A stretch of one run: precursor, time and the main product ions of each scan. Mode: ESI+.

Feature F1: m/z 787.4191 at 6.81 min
mass	I
125.0002	9.7
184.0733	100.0
184.9630	4.7
185.0759	37.9
525.3740	5.3
785.0931	18.2

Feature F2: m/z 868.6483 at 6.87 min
mass	I
184.0734	10.4
810.5994	100.0
868.6462	25.1

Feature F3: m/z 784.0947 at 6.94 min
mass	I
184.0727	100.0
185.0759	5.8

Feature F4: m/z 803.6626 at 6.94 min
mass	I
184.0721	21.0
185.0787	1.0
413.2643	1.3
744.5870	2.0
745.5928	24.1
803.6510	100.0

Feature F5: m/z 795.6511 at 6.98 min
mass	I
184.0735	43.6
185.0765	5.0
653.5494	6.1
654.5530	100.0

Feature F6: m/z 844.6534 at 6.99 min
mass	I
184.0734	12.4
786.6003	100.0
844.6414	46.8

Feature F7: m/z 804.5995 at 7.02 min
mass	I
184.0725	16.9
746.6064	100.0

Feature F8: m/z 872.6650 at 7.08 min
mass	I
184.0732	13.3
813.6212	5.1
814.6202	45.4
872.6539	100.0

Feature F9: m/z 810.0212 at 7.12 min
mass	I
184.0736	100.0

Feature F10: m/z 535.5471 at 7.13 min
mass	I
252.2683	9.7
253.2724	8.6
264.2689	90.3
265.2726	100.0
282.2794	12.1
283.2824	12.9
505.5167	7.6
517.5164	25.6

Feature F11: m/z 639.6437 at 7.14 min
mass	I
88.1145	71.2
264.2671	17.6
272.1978	6.3
283.2654	13.9
284.2621	12.8
284.2913	6.4
311.2893	19.7
311.3051	6.7
312.2965	16.8
335.1751	7.0
509.1865	25.8
510.1885	16.6
510.1989	5.7
534.5200	60.8
552.5339	23.9
566.3499	15.1
622.3134	100.0

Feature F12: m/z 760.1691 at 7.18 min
mass	I
184.0735	100.0
185.0761	13.1
742.6249	4.8

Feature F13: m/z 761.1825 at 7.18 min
mass	I
184.0735	100.0
185.0761	23.6
186.0773	6.8

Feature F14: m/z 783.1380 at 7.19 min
mass	I
184.0742	100.0
185.0753	14.2
598.5534	5.8
599.5319	8.2
599.5542	10.8
600.5026	5.3
600.5449	9.5
600.5706	9.9
641.5693	8.5
642.5621	19.6
722.5155	5.2
723.5554	25.5
724.5548	22.5
781.1029	6.2
781.6307	30.5

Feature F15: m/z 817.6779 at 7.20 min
mass	I
184.0735	26.5
465.3464	4.1
759.6315	31.7
761.5866	2.6
799.6702	2.8
817.6774	100.0

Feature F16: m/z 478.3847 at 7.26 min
mass	I
88.1135	100.0
337.2746	40.4
460.2806	6.3
478.3808	34.3

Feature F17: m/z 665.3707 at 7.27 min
mass	I
215.1414	8.6
271.2028	9.8
279.1163	6.8
297.1262	4.9
335.1795	7.3
511.1967	4.6
549.2455	4.1
567.2629	45.1
605.3121	49.1
623.3256	100.0
665.3690	31.3

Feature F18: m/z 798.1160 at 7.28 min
mass	I
184.0733	100.0
185.0775	11.6
785.6502	11.4
788.6132	13.6

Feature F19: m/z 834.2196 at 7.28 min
mass	I
184.0731	3.4
223.0628	4.0
266.9976	3.8
281.0506	6.3
297.0824	2.2
341.0186	7.9
355.0692	28.1
371.1007	33.5
429.0870	11.7
445.1187	18.6
447.1024	1.9
650.5841	9.3
651.5867	17.2
774.5763	11.0
775.5767	29.8
834.2198	100.0

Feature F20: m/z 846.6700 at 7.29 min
mass	I
184.0731	14.7
788.6161	100.0

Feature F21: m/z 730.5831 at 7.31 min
mass	I
337.2740	26.2
338.2790	44.5
339.2799	28.3
392.2946	17.0
393.2967	24.0
394.2995	17.2
588.5403	5.0
589.5515	100.0

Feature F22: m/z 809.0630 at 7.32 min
mass	I
184.0737	53.3
580.5428	8.6
624.5708	18.4
625.5249	4.4
625.5742	76.4
626.5804	14.2
748.5588	17.1
749.5641	100.0
750.5159	5.7
750.5709	20.6
751.5388	4.7
785.6470	4.6

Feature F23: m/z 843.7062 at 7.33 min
mass	I
184.0721	24.4
785.6537	100.0
787.6046	23.4

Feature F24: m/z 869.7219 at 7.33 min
mass	I
184.0732	13.3
811.6672	100.0
869.7203	23.5

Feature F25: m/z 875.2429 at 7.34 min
mass	I
59.0633	6.4
184.0741	34.1
185.0751	3.8
788.6198	84.6
815.6359	5.6
816.6335	27.1
816.6727	4.5
817.6508	58.7
833.6526	5.6
845.1119	3.5
875.2471	100.0

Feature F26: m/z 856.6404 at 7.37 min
mass	I
184.0731	11.8
796.6403	1.7
798.6301	38.2
856.6425	100.0

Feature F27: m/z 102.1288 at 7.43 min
mass	I
60.0472	91.3
60.0838	26.0
102.1278	100.0

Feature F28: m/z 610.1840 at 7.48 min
mass	I
147.0657	2.2
221.0839	10.5
267.0004	9.7
281.0500	11.8
311.2590	14.1
313.2753	2.6
337.2713	2.1
339.2906	14.4
355.0704	50.7
400.9857	6.7
415.0384	4.4
489.0591	2.1
575.5035	26.6
577.1275	2.4
593.5125	3.3
610.1854	100.0

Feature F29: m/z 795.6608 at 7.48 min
mass	I
612.5690	52.6
736.5621	100.0

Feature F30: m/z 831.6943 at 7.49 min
mass	I
184.0737	16.4
773.6537	21.4
831.6859	100.0

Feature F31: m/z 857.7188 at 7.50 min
mass	I
184.0735	17.1
799.6655	100.0

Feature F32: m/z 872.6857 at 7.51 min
mass	I
184.0738	14.4
813.5773	5.4
814.6317	100.0

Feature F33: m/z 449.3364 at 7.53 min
mass	I
59.0629	51.7
162.9480	4.3
410.3042	14.3
419.3057	20.2
419.3325	5.8
419.7996	3.0
419.8164	9.2
449.3423	100.0

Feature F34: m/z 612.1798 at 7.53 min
mass	I
311.2602	5.8
312.2629	7.7
313.2722	16.2
314.2782	20.7
315.2803	14.1
337.2780	9.9
338.2793	18.3
339.2812	15.0
340.2931	9.4
341.2943	6.0
355.0699	8.8
356.0699	5.7
357.0677	15.7
576.5132	11.5
577.5081	100.0
595.5101	6.1
612.1825	82.9

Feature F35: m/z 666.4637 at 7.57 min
mass	I
384.1447	7.2
385.1497	6.2
440.2061	6.5
441.1983	5.4
441.2113	9.5
442.2087	6.6
496.2680	17.3
497.2691	47.2
498.2775	46.7
553.3354	38.8
554.3384	58.1
609.3995	25.7
610.4001	100.0

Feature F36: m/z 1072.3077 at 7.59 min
mass	I
221.0833	1.8
223.0628	1.6
266.9990	2.7
281.0503	7.9
297.0818	1.9
341.0173	7.9
355.0692	25.5
371.1001	25.6
415.0331	1.9
429.0878	19.5
445.1186	19.8
503.1064	9.6
519.1363	4.5
577.1236	3.1
799.1794	1.0
815.2095	1.4
1021.2388	1.6
1037.2700	20.9
1072.3037	100.0

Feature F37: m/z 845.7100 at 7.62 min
mass	I
184.0728	17.1
787.5988	4.8
787.6700	100.0
845.7153	32.9

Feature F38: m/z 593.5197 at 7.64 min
mass	I
313.2768	26.0
337.2614	6.9
337.2851	5.0
339.2854	11.2
550.6210	4.8
575.5064	100.0
593.5175	15.1

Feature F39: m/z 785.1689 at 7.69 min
mass	I
184.0729	100.0
185.0768	5.9
644.5699	11.0
767.6364	9.0

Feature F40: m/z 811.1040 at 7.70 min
mass	I
184.0724	17.5
626.5852	12.6
627.5881	56.9
628.5881	9.0
750.5767	12.4
751.5760	100.0
752.5853	24.7

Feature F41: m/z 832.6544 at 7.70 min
mass	I
184.0738	8.6
612.6070	3.5
630.6311	4.3
649.5101	3.1
773.4911	3.8
773.5231	2.9
774.6330	42.8
803.1409	2.3
813.7017	3.8
832.6591	100.0

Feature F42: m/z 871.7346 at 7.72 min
mass	I
184.0725	14.3
813.6837	100.0
871.7348	18.3

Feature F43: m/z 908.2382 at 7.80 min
mass	I
184.0739	2.4
223.0638	1.6
266.9993	2.1
281.0509	5.0
297.0826	1.9
341.0188	4.9
355.0703	16.7
371.1004	19.3
429.0877	9.8
445.1201	12.6
519.1395	1.7
850.6670	36.3
908.2393	100.0

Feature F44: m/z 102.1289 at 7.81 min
mass	I
60.0470	100.0
60.0827	32.4
102.1274	91.9

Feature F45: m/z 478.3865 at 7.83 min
mass	I
88.1130	100.0
418.3421	7.3
478.3842	83.6

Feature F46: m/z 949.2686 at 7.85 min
mass	I
59.0617	3.5
59.0675	1.7
184.0704	2.3
809.6249	1.1
813.5715	2.2
889.6188	5.6
891.6978	3.4
949.2629	100.0

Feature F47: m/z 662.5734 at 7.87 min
mass	I
289.2549	5.4
337.2695	5.0
339.2894	19.3
363.2893	9.4
365.3043	5.3
627.5305	100.0
644.6037	4.2
645.5428	37.7
662.5694	67.3

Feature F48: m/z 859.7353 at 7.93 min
mass	I
184.0732	15.4
801.6845	100.0
859.7338	23.7

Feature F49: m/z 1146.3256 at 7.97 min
mass	I
221.0840	1.5
223.0632	0.9
266.9998	1.8
281.0515	5.6
295.1038	0.9
297.0836	1.3
341.0180	5.7
355.0706	19.2
371.1019	19.6
415.0374	1.1
429.0892	17.0
445.1201	15.4
503.1060	7.2
519.1391	3.7
577.1234	2.1
651.1434	1.2
741.1957	1.0
889.2374	1.1
1095.2573	1.7
1111.2915	20.5
1142.6632	0.9
1146.3250	100.0

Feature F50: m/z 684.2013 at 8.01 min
mass	I
147.0647	1.9
207.0323	3.9
221.0845	8.0
266.9991	3.5
281.0514	5.2
295.1033	2.2
341.0182	25.4
355.0707	17.8
400.9861	3.5
429.0894	43.0
489.0567	1.7
684.2021	100.0

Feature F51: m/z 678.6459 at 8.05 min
mass	I
59.0628	6.7
379.2838	5.5
381.2981	6.4
435.3460	0.7
461.3559	0.5
489.3897	1.6
491.4091	1.1
517.4233	0.6
545.4627	0.5
580.5361	1.2
580.5547	0.6
601.5076	2.4
601.5327	1.4
602.5818	2.4
620.5917	1.0
643.6205	0.5
660.6373	0.8
661.4523	1.5
661.5402	1.8
678.6487	100.0

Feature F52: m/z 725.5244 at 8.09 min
mass	I
643.5289	100.0
665.4730	15.0

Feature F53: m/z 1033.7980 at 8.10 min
mass	I
413.2675	29.6
642.5798	4.2
643.5267	100.0
1033.8074	62.1

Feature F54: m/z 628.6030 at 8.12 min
mass	I
209.1846	0.8
250.2553	2.8
252.2611	0.8
252.2757	1.4
262.2531	19.4
264.2695	11.1
280.2609	2.8
282.2735	1.7
327.2927	0.9
328.2955	1.2
340.2881	0.9
341.2911	2.3
411.3451	7.7
439.3770	4.4
593.5417	4.5
593.5616	1.3
598.5924	2.2
610.5941	7.0
611.3508	1.1
611.5057	1.1
611.5378	1.4
628.5979	100.0

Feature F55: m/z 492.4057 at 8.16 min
mass	I
102.1286	100.0
107.0514	8.9
149.0190	5.3
149.0572	9.9
163.1207	6.9
167.0364	5.6
167.0678	4.2
167.0757	7.7
391.2901	4.3
419.3465	25.5
419.3705	4.4
475.4154	42.5
492.3998	91.9

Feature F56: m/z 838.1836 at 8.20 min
mass	I
654.6158	35.0
655.6152	48.7
778.6073	52.3
779.6094	100.0
838.1820	10.1

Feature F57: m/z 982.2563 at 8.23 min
mass	I
223.0634	0.9
266.9990	1.6
281.0502	3.8
297.0833	1.4
341.0168	4.0
355.0704	11.8
371.1007	15.9
415.0399	0.7
429.0892	6.6
445.1190	11.5
503.1080	1.7
519.1384	2.3
982.2561	100.0

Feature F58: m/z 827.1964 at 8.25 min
mass	I
184.0728	72.8
185.0760	4.6
632.6332	4.7
654.6204	9.1
655.6116	6.9
769.5806	4.1
778.6133	28.0
779.5828	6.7
779.6179	20.8
780.6197	4.4
815.7032	100.0
816.6978	94.1
817.7000	11.5
827.1882	55.6

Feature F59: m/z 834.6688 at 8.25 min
mass	I
184.0732	1.7
361.2745	6.7
389.3782	0.5
474.3687	6.2
484.2807	0.6
614.6224	2.3
632.6409	1.0
633.6313	0.6
651.5156	0.9
651.5820	0.5
693.6140	5.1
775.5072	1.0
775.5691	0.8
776.6462	0.5
794.5769	0.5
799.6674	2.0
805.1318	1.5
805.6475	0.8
816.6375	0.6
832.0164	0.8
834.6619	100.0

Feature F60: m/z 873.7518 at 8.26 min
mass	I
184.0736	13.2
815.6995	100.0
873.7421	40.4

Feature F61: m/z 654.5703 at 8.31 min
mass	I
183.1748	1.0
339.2922	5.2
355.2834	19.2
355.3261	2.6
381.3019	6.2
383.3124	8.5
409.3310	7.8
411.3296	2.3
411.3508	3.0
437.3600	11.5
439.3713	3.4
465.3945	15.7
467.4102	2.8
467.4219	1.5
493.4243	15.5
521.4630	7.3
577.5190	1.1
619.5592	13.9
636.6351	4.1
637.3080	4.5
637.5754	2.1
654.5673	100.0

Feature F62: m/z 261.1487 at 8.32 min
mass	I
59.0654	6.3
71.9516	6.9
98.9764	100.0
99.9790	22.2
141.0061	14.6
158.9958	63.0
201.0687	17.4

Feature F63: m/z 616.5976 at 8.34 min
mass	I
250.2542	2.8
262.2527	20.5
280.2651	4.1
313.2716	4.3
314.2800	7.1
315.2798	4.1
329.2989	2.4
341.3090	3.9
342.3084	5.8
343.3102	4.0
557.1443	1.4
580.5437	2.3
581.5424	33.1
586.5997	2.4
598.5986	3.7
616.5979	100.0

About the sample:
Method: reversed-phase LC-MS QTOF positive mode
Run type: pooled QC
Data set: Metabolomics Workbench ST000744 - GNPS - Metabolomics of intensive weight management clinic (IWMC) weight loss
